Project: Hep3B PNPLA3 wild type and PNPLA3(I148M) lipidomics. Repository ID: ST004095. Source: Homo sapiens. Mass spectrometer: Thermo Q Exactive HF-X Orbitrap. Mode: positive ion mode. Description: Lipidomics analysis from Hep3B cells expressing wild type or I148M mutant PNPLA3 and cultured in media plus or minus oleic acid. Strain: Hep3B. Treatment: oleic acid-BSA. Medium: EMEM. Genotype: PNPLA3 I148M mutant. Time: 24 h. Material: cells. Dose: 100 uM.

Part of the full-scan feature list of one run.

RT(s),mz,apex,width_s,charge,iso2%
949,647.5600,8.2e5,4,1,-
949,1355.8765,7.7e5,5,1,-
949,1482.2171,6.8e5,4,1,-
949,1455.2552,6.6e5,4,1,-
949,618.6192,5.7e5,3,-,-
950,642.5792,7.3e6,6,1,9
950,664.5873,4.2e6,4,-,-
950,690.6032,3.8e6,7,1,17
950,669.5435,2.0e6,6,1,-
950,652.5882,1.4e6,6,1,-
950,664.6350,1.4e6,6,-,-
950,748.5841,1.3e6,8,1,-
950,658.5517,1.1e6,6,1,-
950,685.5165,8.1e5,6,1,-
950,1144.7701,7.8e5,6,1,-
950,673.5772,6.3e5,6,1,-
950,341.3049,6.0e5,8,-,-
950,601.4720,5.8e5,44,-,-
951,872.6392,4.8e6,12,1,-
951,806.6480,2.7e6,6,1,17
951,766.6552,2.7e6,5,1,17
951,695.5589,1.9e6,6,1,-
951,626.5716,1.2e6,10,1,-
951,711.5320,9.3e5,7,1,-
952,827.6337,1.7e6,7,-,-
952,631.5272,9.3e5,10,1,-
952,1445.2076,6.5e5,10,-,-
953,1178.8134,9.5e5,6,1,-
953,681.4839,6.3e5,138,-,-
954,721.5738,4.1e6,6,1,-
954,737.5473,2.2e6,6,1,-
955,824.6523,4.7e6,19,1,-
956,838.6297,3.4e6,21,1,-
958,864.6458,2.6e6,16,-,-
958,876.6461,1.9e6,6,1,30
958,787.7370,5.9e5,15,-,-
960,809.6508,7.1e6,17,1,-
960,839.7000,6.7e6,18,1,18
960,865.6491,1.3e6,16,-,-
960,861.6836,7.0e5,16,1,-
961,850.6686,4.3e6,21,-,-
961,666.6375,8.5e5,4,1,-
963,811.6613,1.2e6,15,-,-
964,851.6730,2.4e6,21,1,-
964,594.6012,1.5e6,12,-,-
966,616.6030,8.2e6,5,1,13
966,1339.8829,7.3e6,6,1,33
966,1356.9095,4.3e6,6,1,35
966,1361.8646,2.8e6,6,1,33
966,678.6506,2.4e6,6,1,-
966,892.6790,2.2e6,17,1,24
966,1005.8564,1.2e6,35,1,-
966,672.5686,1.1e6,5,1,-
966,960.7351,8.2e5,7,1,-
967,790.6309,6.7e6,20,1,12
967,593.5978,3.7e6,12,-,-
967,846.6235,3.2e6,26,1,-
967,869.6819,1.0e6,30,1,-
967,615.5801,7.7e5,11,-,-
967,794.6059,7.0e5,6,1,-
967,810.6832,1.8e6,5,1,-
967,832.6639,1.3e6,6,1,25
967,646.6121,9.9e5,5,-,-
967,716.6201,7.9e5,7,-,-
967,664.6216,7.0e5,5,-,-
968,1152.7980,3.2e6,5,1,27
968,721.5751,6.1e5,7,1,-
969,598.5920,9.5e5,6,1,-
969,638.5836,5.8e5,5,-,-
970,1162.8186,4.4e6,5,1,20
970,868.6784,1.7e6,33,-,-
970,690.6030,1.3e6,5,1,15
970,1179.8453,1.0e6,5,1,-
970,695.5584,1.0e6,6,1,-
970,1184.7999,7.9e5,6,1,-
971,742.6339,1.3e6,5,1,25
971,747.5933,6.4e5,4,-,-
972,776.6081,7.4e5,10,-,-
973,648.6281,1.3e6,7,1,-
973,669.5430,1.0e6,6,1,-
973,664.5874,7.6e5,6,-,-
973,670.6069,6.1e5,4,1,-
974,493.3885,8.8e5,13,1,-
975,792.6717,5.3e6,12,1,22
975,819.6857,1.6e6,12,1,-
976,797.6260,3.5e6,12,1,15
976,771.6103,1.7e6,9,1,-
976,1027.9124,1.2e6,29,-,-
976,730.6603,1.1e6,27,1,-
976,813.6101,8.2e5,15,-,-
976,813.5962,8.2e5,12,-,-
976,682.6115,8.1e5,5,-,-
976,838.6818,8.1e5,12,-,-
977,766.6555,2.6e6,9,1,15
977,630.5794,1.6e6,9,1,-
977,609.6013,8.5e5,11,-,-
977,660.6292,7.4e5,8,-,-
977,642.6194,6.1e5,6,1,-
978,980.2783,6.7e6,6,1,89
978,1007.2891,9.3e5,5,1,86
978,857.6830,6.7e5,13,1,-
979,508.5451,1.2e6,5,1,-
979,1028.9166,9.1e5,26,-,-
979,760.6932,6.9e5,16,-,-
979,707.4909,6.0e5,32,-,-
980,572.5765,6.4e5,6,-,-
980,739.5712,6.3e5,13,-,-
982,590.5869,2.0e6,10,1,-
982,990.7446,1.5e6,7,1,30
982,986.8850,6.4e5,58,-,-
983,661.5166,5.6e6,5,1,13
983,608.5975,1.8e6,10,-,-
983,818.7075,5.9e5,14,-,-
984,605.5502,6.8e6,5,1,11
984,1268.0965,5.2e6,5,1,45
984,939.8485,3.4e6,7,1,25
984,852.6453,3.0e6,6,1,14
984,1263.1413,1.3e6,11,1,-
984,623.5608,1.0e6,4,1,-
984,956.8748,8.7e5,8,1,-
984,313.2735,6.7e6,5,1,-
984,1158.7847,4.4e6,6,1,29
984,1177.8297,1.2e6,5,1,-
984,1310.0858,7.7e5,6,1,55
984,919.8800,7.2e5,6,1,-
985,649.5767,2.9e6,5,1,14
985,1289.1576,2.7e6,5,1,49
985,632.6333,2.4e6,5,1,11
985,1118.7919,2.3e6,5,1,25
985,832.6216,2.0e6,7,1,-
985,876.8012,1.2e6,10,1,-
985,902.8171,1.0e6,8,1,-
985,1000.7650,7.9e5,6,1,-
985,850.7840,7.3e5,8,1,-
985,974.7495,7.3e5,5,-,-
985,302.3052,6.1e5,24,-,-
986,1315.1726,5.0e6,4,1,38
986,693.6136,1.6e6,5,1,-
986,1336.1014,1.1e6,5,1,52
986,716.6192,9.6e5,11,-,-
987,648.6284,2.9e6,5,1,20
987,722.6283,7.5e5,5,1,-
987,739.5442,5.9e5,5,-,-
988,827.7002,8.0e6,18,1,16
988,630.6182,2.4e6,5,1,-
988,841.7149,1.6e6,12,1,-
988,684.6118,1.3e6,145,-,-
988,862.6310,8.3e5,6,1,-
988,246.2427,5.8e5,54,-,-
989,616.6028,6.3e6,6,1,19
989,614.5717,5.5e6,5,1,9
989,798.6816,4.9e6,6,1,18
989,579.5346,2.3e6,5,1,-
989,780.6709,1.5e6,6,1,19
989,820.6620,9.1e5,6,1,-
989,703.6544,6.4e5,144,-,-
990,634.6133,7.3e6,6,1,18
990,341.3050,6.1e6,5,1,-
990,619.5271,4.3e6,5,1,10
990,1242.0808,3.5e6,5,1,38
990,656.5952,2.5e6,5,-,-
990,635.5010,1.3e6,5,1,-
990,830.7082,1.1e6,6,1,-
990,1216.0649,1.1e6,5,1,-
990,678.6500,7.0e5,5,-,-
990,965.8637,6.5e5,12,1,-
990,1237.1264,6.2e5,4,1,-
991,790.6866,2.4e6,19,1,-
991,662.5200,2.0e6,5,1,-
991,1284.0695,5.9e5,12,-,-
994,732.5893,1.3e6,11,1,-
994,826.6314,1.8e6,7,1,17
995,697.5742,1.3e6,5,1,-
996,758.6059,2.6e6,8,1,-
996,692.6186,1.7e6,5,1,-
997,580.6025,1.3e6,5,1,-
999,654.6390,8.1e5,5,1,-
999,643.8273,7.3e5,4,-,-
1000,974.7500,5.9e6,4,1,19
1000,1296.2507,5.7e6,4,1,47
1000,686.5848,5.3e6,6,1,18
1000,612.6079,4.9e6,5,1,12
1000,264.2683,1.8e6,5,-,-
1000,654.6124,1.8e6,7,1,-
1000,676.6711,1.6e6,6,1,-
1000,706.6812,1.4e6,6,1,-
1000,1302.2449,1.4e6,5,1,54
1000,1280.2573,9.6e5,4,1,33
1000,707.7036,8.1e5,6,1,-
1000,384.3255,7.5e5,152,-,-
1000,653.4841,7.4e5,5,-,-
1000,1966.8562,6.7e5,4,1,-
1000,626.0157,6.3e5,5,-,-
1000,1334.2073,6.0e5,4,-,-
1000,777.7795,6.0e5,6,1,-
1000,838.6697,5.7e5,7,-,-
1001,699.6035,2.0e6,151,-,-
1001,996.7321,7.1e5,4,1,-
1002,808.6212,2.5e6,7,1,-
1002,838.6309,1.3e6,7,1,-
1003,1011.9173,2.4e6,6,1,-
1003,989.8620,1.9e6,6,1,27
1003,1026.9474,7.0e5,6,-,-
1003,986.9162,5.7e5,5,-,-
1004,947.9114,3.4e6,6,1,23
1004,1025.9350,6.0e5,7,-,-
1007,823.6669,1.4e6,17,1,19
1007,760.6206,5.9e5,6,1,-
1008,838.7126,3.0e6,5,1,18
1008,860.6948,9.9e5,5,1,-
1008,820.7029,7.9e5,7,-,-
1009,628.5999,1.9e6,6,1,-
1009,650.6570,1.5e6,6,1,-
1010,660.5694,1.4e6,6,1,-
1010,634.6133,6.2e5,6,1,-
1011,666.6526,3.8e6,6,1,9
1011,674.6453,2.0e6,7,1,12
1011,656.6343,1.5e6,7,1,-
1011,586.5926,7.8e5,5,-,-
1011,1266.2024,7.5e5,5,1,-
1012,802.6330,3.1e6,7,1,20
1012,696.6264,1.7e6,8,1,-
1012,697.6617,6.3e5,6,1,-
1015,1054.2970,3.1e6,5,1,99
1015,850.6293,2.6e6,6,1,17
1015,687.6308,2.5e6,25,1,12
1015,872.6081,6.9e5,5,1,-
1015,744.6475,6.5e5,5,-,-
1016,729.6602,2.5e6,192,-,-
1016,636.6288,1.4e6,5,-,-
1016,800.6516,1.2e6,25,-,-
1016,1102.8048,9.5e5,9,1,35
1016,1150.8190,9.4e5,5,1,28
1016,826.6672,7.4e5,49,-,-
1016,825.6564,6.4e5,8,-,-
1016,662.6444,5.8e5,5,-,-
1017,902.8170,1.5e6,4,1,-
1017,876.8013,1.5e6,4,1,-
1017,747.6620,7.6e5,108,-,-
1017,850.7847,6.6e5,4,-,-
1019,708.6111,1.8e6,8,1,-
1019,1027.9108,1.1e6,146,-,-
1020,751.5639,8.0e5,7,1,-
1021,876.6473,3.7e6,6,1,30
1022,834.6791,5.2e6,6,1,14
1022,794.6867,4.7e6,6,1,18
1022,633.6351,1.0e6,7,-,-
1023,776.6160,1.2e6,6,1,-
1023,1367.9138,6.5e5,6,1,-
1023,744.6974,6.1e5,21,-,-
1024,692.6663,6.8e6,5,1,11
1024,686.5852,2.1e6,5,1,17
1024,1318.2335,1.8e6,5,1,50
1024,612.6080,1.1e6,5,1,-
1024,654.6383,9.3e5,6,1,-
1024,863.6985,7.6e5,21,1,-
1024,780.6265,7.4e5,7,1,-
1025,876.6862,1.4e6,24,1,-
1025,383.3307,1.1e6,5,-,-
1026,661.6127,7.4e5,7,1,-
1026,839.6710,5.7e5,10,-,-
1027,824.6139,1.2e6,6,1,-
1027,707.4910,6.1e5,112,-,-
1029,723.6016,4.3e6,162,-,-
1030,730.6604,1.1e6,157,-,-
1030,1028.7893,8.1e5,8,1,-
1031,684.6255,1.9e6,4,-,-
1032,662.6446,2.0e6,6,1,16
1032,644.6342,1.8e6,6,1,22
1032,624.6289,1.1e6,7,1,-
1032,727.5636,8.6e5,12,1,-
1034,844.6791,8.3e6,22,1,-
1035,650.6436,1.1e6,5,1,-
1035,820.7041,6.6e5,11,-,-
1037,776.6528,2.8e6,22,1,19
1037,874.6554,1.4e6,21,1,-
1037,878.6589,1.3e6,6,1,24
1037,821.7071,6.3e5,10,1,-
1037,698.6081,5.9e5,9,-,-
1038,1011.9173,5.3e6,6,1,31
1038,984.9052,4.3e6,5,1,-
1038,989.8618,4.0e6,6,1,24
1038,1026.9459,1.3e6,7,1,-
1038,1025.9325,1.1e6,6,-,-
1038,803.6721,1.0e6,23,-,-
1038,815.7900,7.7e5,16,-,-
1039,815.7712,7.4e5,9,1,-
1039,703.5680,7.1e5,10,1,-
1040,837.6819,7.9e6,14,1,17
1040,947.9114,5.5e6,6,1,24
1040,369.3515,1.4e6,31,1,-
1040,847.6772,1.0e6,22,-,-
1040,804.6385,1.0e6,7,1,-
1040,701.5484,6.4e5,5,-,-
1040,892.6744,5.7e5,14,-,-
1041,1164.8338,2.2e6,4,1,26
1041,797.6903,6.0e5,17,-,-
1041,620.6331,3.0e6,5,1,12
1041,642.6161,6.3e5,4,-,-
1042,658.6115,8.5e6,6,1,11
1042,680.6667,2.3e6,6,-,-
1042,920.7081,6.7e5,13,1,-
1043,618.6183,8.6e6,7,1,-
1043,852.6843,3.4e6,23,1,21
1043,878.6991,8.9e5,32,1,24
1045,1129.3169,1.8e6,5,1,72
1045,1128.3156,1.5e6,5,-,-
1045,828.6465,1.1e6,8,1,-
1047,668.6181,3.0e6,7,1,14
1047,673.5743,2.0e6,5,1,-
1047,1288.1130,1.8e6,6,1,39
1048,694.6345,7.9e6,5,1,13
1048,1283.1581,7.1e6,6,1,39
1048,699.5895,4.8e6,5,1,-
1048,1246.1624,2.6e6,7,1,38
1048,1310.1684,2.2e6,5,1,48
1048,395.3520,1.8e6,5,1,-
1048,715.5630,1.7e6,5,1,19
1048,659.5955,1.4e6,5,1,-
1048,339.2893,1.3e6,5,-,-
1049,834.7175,1.5e6,5,1,-
1049,600.6081,1.1e6,5,1,-
1049,840.6786,7.8e5,6,-,-
1050,860.7340,1.7e6,9,1,-
1050,720.6512,8.8e5,5,1,-
1050,725.6092,8.2e5,76,1,-
1050,910.7499,6.9e5,11,-,-
1050,383.3309,5.9e5,5,-,-
1050,650.6427,5.8e5,7,-,-
1050,865.6890,1.4e6,8,1,-
1050,887.7489,1.2e6,8,-,-
1050,891.7052,1.0e6,6,1,-
1050,724.6593,7.8e5,4,-,-
1050,826.7108,5.7e5,7,-,-
1051,995.9110,6.7e5,6,1,-
1053,634.6498,7.7e6,5,1,11
1053,745.6565,5.8e6,187,-,-
1053,724.6049,2.1e6,160,-,-
1053,656.6317,1.7e6,4,1,-
1053,678.6882,8.6e5,4,1,-
1053,810.7179,6.6e5,6,1,-
1054,936.7665,9.1e5,10,1,-
1054,647.5588,7.9e5,7,1,-
1054,941.7210,5.8e5,10,1,-
1055,644.6347,7.8e5,4,-,-
1056,662.6445,1.2e6,4,-,-
1056,673.5742,1.1e6,5,1,-
1057,816.6494,2.7e6,7,1,-
1057,854.6595,1.6e6,6,1,-
1058,822.6737,3.0e6,36,1,17
1058,760.6209,6.0e5,6,1,-
1058,698.6424,7.0e6,5,1,12
1058,658.6497,6.7e6,5,1,16
1058,720.6977,1.8e6,5,1,14
1058,786.6378,7.0e5,5,1,-
1058,714.6158,6.1e5,5,1,-
1060,893.7204,1.1e6,6,1,-
1061,608.6341,4.0e6,5,1,9
1061,630.6163,7.5e5,5,1,-
1063,271.1515,1.2e6,124,-,-
1068,1030.8048,1.1e6,6,1,23
1068,339.2893,6.4e5,8,-,-
1069,1056.8206,4.4e6,6,1,24
1070,603.5346,2.0e6,8,1,13
1071,856.6783,3.6e6,6,1,22
1071,656.6294,1.6e6,6,1,-
1071,912.7654,1.5e6,8,1,-
1071,1203.3349,1.4e6,5,1,58
1071,678.6875,1.2e6,5,1,-
1071,1202.3352,1.1e6,5,-,-
1071,883.6777,6.5e5,7,1,-
1071,917.7209,6.5e5,10,-,-
1072,694.6820,6.3e6,5,1,12
1072,862.7493,6.0e6,7,1,-
1072,836.7334,4.1e6,7,1,26
1072,688.6008,2.6e6,5,1,17
1072,1322.2640,2.4e6,4,1,49
1072,867.7045,2.3e6,8,1,-
1072,614.6234,2.0e6,5,1,-
1072,841.6866,1.1e6,6,1,-
1072,383.3306,1.1e6,6,-,-
1072,1300.2825,1.1e6,4,1,57
1072,264.2686,7.6e5,5,-,-
1072,888.7078,6.6e5,9,-,-
1072,827.7112,6.1e5,6,-,-
1072,708.6974,5.9e5,5,-,-
1073,840.7288,1.3e6,5,1,-
1074,886.7497,1.2e6,13,-,-
1075,834.7187,1.1e6,5,1,-
1075,808.7024,9.9e5,5,1,-
1075,730.6140,6.2e5,6,1,74
1076,735.5694,1.6e6,6,1,25
1076,217.1047,8.3e5,65,-,-
1077,746.6580,2.9e6,186,-,-
1077,757.6239,6.0e5,5,1,-
1078,762.6607,8.5e5,12,1,-
1078,721.5803,7.7e5,5,1,-
1080,839.6962,8.9e5,8,-,-
1081,869.7196,2.0e6,19,-,-
1082,829.7176,3.3e6,25,1,-
